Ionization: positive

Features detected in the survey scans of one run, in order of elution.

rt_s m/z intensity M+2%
674 542.321 2.1e1 -
674 112.961 1.1e1 -
675 633.206 3.2e1 -
675 100.509 3.1e1 -
675 637.196 1.8e1 -
676 141.962 4.7e1 -
676 337.276 3.4e1 -
676 542.331 2.3e1 -
676 111.521 2.2e1 -
676 112.517 2.2e1 -
677 635.203 3.7e1 -
677 143.959 2.3e1 -
677 602.257 1.1e1 -
678 130.967 2.8e1 -
678 115.966 2.6e1 -
679 100.507 2.8e1 -
680 532.353 1.8e1 -
681 115.967 2.2e1 -
681 111.985 1.3e1 -
681 482.319 1.2e1 -
682 601.265 3.6e1 -
682 561.276 2.8e1 -
682 635.212 4.6e1 -
683 241.891 1.6e1 -
683 140.997 1.7e1 -
684 559.176 2.0e1 -
684 229.146 9.1e0 -
684 497.313 4.9e1 -
684 139.990 4.7e1 -
684 569.238 1.1e1 -
684 617.252 9.1e0 -
685 165.989 1.3e1 -
685 489.260 2.8e1 -
685 528.236 2.2e1 -
685 701.378 2.1e1 -
685 532.345 1.1e1 -
687 337.275 2.6e1 -
687 275.204 1.6e1 -
687 334.249 2.8e1 -
687 558.174 2.6e1 -
687 482.327 2.2e1 -
687 508.277 1.2e1 -
688 128.952 2.8e1 -
688 111.983 1.9e1 -
689 154.989 2.3e1 -
690 112.517 1.8e1 -
690 452.243 4.0e1 -
690 619.255 1.5e1 -
691 169.976 9.1e0 -
691 542.323 4.6e1 -
691 561.182 2.9e1 -
691 500.280 2.1e1 -
691 601.249 1.3e1 -
691 111.987 1.1e1 -
691 241.192 1.0e1 -
691 1011.511 9.1e0 -
692 288.635 1.2e1 -
692 634.186 9.1e0 -
692 142.992 9.1e0 -
692 528.247 2.5e1 -
692 559.181 2.4e1 -
692 580.284 2.3e1 -
692 982.543 1.8e1 -
693 558.165 3.0e1 -
693 229.050 2.2e1 -
693 182.979 2.1e1 -
693 467.125 1.4e1 -
693 111.982 1.1e1 -
693 363.113 1.0e1 -
693 529.247 3.7e1 -
693 505.259 3.5e1 -
693 633.198 1.9e1 -
693 288.629 1.6e1 -
694 507.274 3.1e1 -
695 508.275 1.9e1 -
695 431.187 1.2e1 -
695 532.353 3.6e1 -
695 100.012 1.1e1 -
695 229.146 1.0e1 -
696 543.292 2.3e1 -
696 632.181 1.1e1 -
696 261.221 5.1e1 -
696 156.996 1.0e1 -
696 311.027 1.0e1 -
697 184.987 3.1e1 -
697 101.507 9.1e0 -
697 117.960 1.0e1 -
698 406.176 9.1e0 -
698 113.966 4.5e1 -
698 569.253 2.4e1 -
698 130.967 2.1e1 -
698 571.242 1.7e1 -
698 241.885 1.4e1 -
698 561.265 1.0e1 -
699 635.204 2.6e1 -
699 243.212 1.5e1 -
699 543.282 1.4e1 -
699 497.314 2.3e1 -
699 533.352 1.3e1 -
699 596.310 9.1e0 -
700 633.211 2.5e1 -
700 286.120 1.0e1 -
701 632.193 1.2e1 -
701 184.983 2.5e1 -
702 149.030 1.1e1 -
702 142.992 1.0e1 -
703 580.281 1.0e1 -
704 337.276 5.0e1 -
704 597.310 2.5e1 -
705 186.962 3.0e1 -
705 619.288 1.9e1 -
705 141.962 4.8e1 -
705 184.988 3.4e1 -
705 143.959 2.5e1 -
705 241.890 1.6e1 -
705 145.954 1.6e1 -
706 117.964 1.6e1 -
706 112.962 1.3e1 -
706 332.339 1.2e1 -
707 520.353 9.6e0 -
708 154.989 1.6e1 -
708 115.965 2.8e1 -
709 139.990 4.6e1 -
709 140.999 2.1e1 -
709 332.324 1.0e1 -
709 1102.821 1.1e1 -
710 143.963 3.0e1 -
710 454.303 1.7e1 -
711 497.345 1.7e1 -
711 165.991 1.7e1 -
711 101.076 1.1e1 -
711 101.509 9.1e0 -
712 258.891 1.0e1 -
712 471.247 1.9e1 -
712 111.983 1.1e1 -
713 110.019 3.9e1 -
713 241.884 1.6e1 -
713 100.011 1.0e1 -
713 490.258 1.0e1 -
714 128.951 2.1e1 -
714 112.519 1.8e1 -
714 433.238 1.5e1 -
714 101.072 1.4e1 -
715 112.967 1.6e1 -
715 117.963 1.3e1 -
716 471.256 1.7e1 -
717 128.955 2.3e1 -
717 184.989 3.6e1 -
717 507.274 2.3e1 -
717 154.991 1.9e1 -
717 153.984 9.5e0 -
718 223.986 1.5e1 -
718 415.231 1.1e1 -
719 433.231 2.4e1 -
719 455.213 1.3e1 -
720 241.884 1.6e1 -
721 156.992 1.1e1 -
722 445.328 1.7e1 -
722 455.213 1.3e1 -
722 440.360 1.2e1 -
722 144.987 1.2e1 -
722 111.984 1.8e1 -
723 117.961 1.2e1 -
723 184.987 3.8e1 -
723 111.521 3.4e1 -
723 142.989 1.1e1 -
723 223.987 9.1e0 -
724 380.333 1.4e1 -
724 137.968 1.0e1 -
724 140.959 1.3e1 -
725 401.288 3.8e1 -
725 112.963 1.0e1 -
726 410.350 1.3e1 -
726 357.263 4.0e1 -
726 335.264 3.9e1 -
726 436.294 1.2e1 -
726 313.914 9.1e0 -
727 154.993 2.0e1 -
727 366.318 1.3e1 -
727 100.012 1.2e1 -
727 101.505 9.1e0 -
728 137.964 1.0e1 -
728 455.293 3.2e1 -
730 158.003 1.0e1 -
730 112.518 2.2e1 -
730 165.990 1.7e1 -
730 138.973 1.0e1 -
731 277.182 3.5e1 -
731 243.889 1.5e1 -
731 146.982 9.1e0 -
732 139.028 9.5e0 -
732 241.889 1.7e1 -
732 101.071 1.0e1 -
733 142.990 1.2e1 -
733 154.967 1.1e1 -
733 579.297 4.0e1 -
734 518.326 1.5e1 -
734 598.276 1.4e1 -
734 101.075 1.0e1 -
734 480.323 1.0e1 -
